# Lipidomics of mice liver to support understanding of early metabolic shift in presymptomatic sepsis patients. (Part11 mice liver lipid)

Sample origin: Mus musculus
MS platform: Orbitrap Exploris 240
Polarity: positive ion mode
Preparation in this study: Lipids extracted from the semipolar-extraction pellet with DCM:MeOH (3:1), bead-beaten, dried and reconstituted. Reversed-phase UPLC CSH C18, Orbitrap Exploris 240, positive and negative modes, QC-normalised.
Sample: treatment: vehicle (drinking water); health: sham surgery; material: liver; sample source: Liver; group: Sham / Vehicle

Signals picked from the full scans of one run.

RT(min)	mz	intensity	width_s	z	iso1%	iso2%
7.98	424.364	2.2e5	9	-	-	-
7.99	860.614	3.8e5	11	-	-	-
7.99	941.285	3.2e5	9	-	-	-
7.99	701.455	1.9e5	7	-	-	-
7.99	881.280	1.7e5	5	-	-	-
8.00	984.331	1.5e6	9	-	-	-
8.00	965.296	1.1e6	8	-	-	-
8.00	793.595	9.7e5	11	-	-	-
8.00	925.174	7.0e5	8	1	81	-
8.00	892.231	4.0e5	8	-	-	-
8.00	701.524	1.6e5	12	-	-	-
8.02	957.299	1.6e6	9	1	36	12
8.02	945.198	1.2e6	8	1	78	100
8.02	925.392	1.0e6	8	1	78	43
8.02	951.282	9.0e5	8	-	-	-
8.02	889.232	8.1e5	7	-	-	-
8.02	815.214	7.0e5	7	1	71	57
8.02	359.028	6.6e5	7	-	-	-
8.02	288.922	2.6e5	7	-	-	-
8.02	308.026	2.5e5	7	-	-	-
8.02	746.174	2.3e5	7	-	-	-
8.02	685.481	2.1e5	7	-	-	-
8.02	680.523	2.0e5	6	-	-	-
8.02	281.051	1.9e5	6	-	-	-
8.02	231.064	1.8e5	4	-	-	-
8.02	245.100	1.7e5	10	-	-	-
8.03	925.148	9.6e5	8	1	89	51
8.03	890.233	7.6e5	8	-	-	-
8.03	268.978	4.2e5	7	-	-	-
8.03	285.010	3.9e5	7	-	-	-
8.03	744.553	3.7e5	8	-	-	-
8.03	371.101	3.5e5	14	-	-	-
8.03	934.443	3.1e5	9	-	-	-
8.03	231.570	2.1e5	9	-	-	-
8.03	242.121	2.1e5	11	-	-	-
8.03	476.307	2.0e5	22	-	-	-
8.03	496.421	1.6e5	8	-	-	-
8.03	909.243	1.6e5	9	-	-	-
8.04	355.070	7.4e5	8	1	36	-
8.04	891.230	6.9e5	7	-	-	-
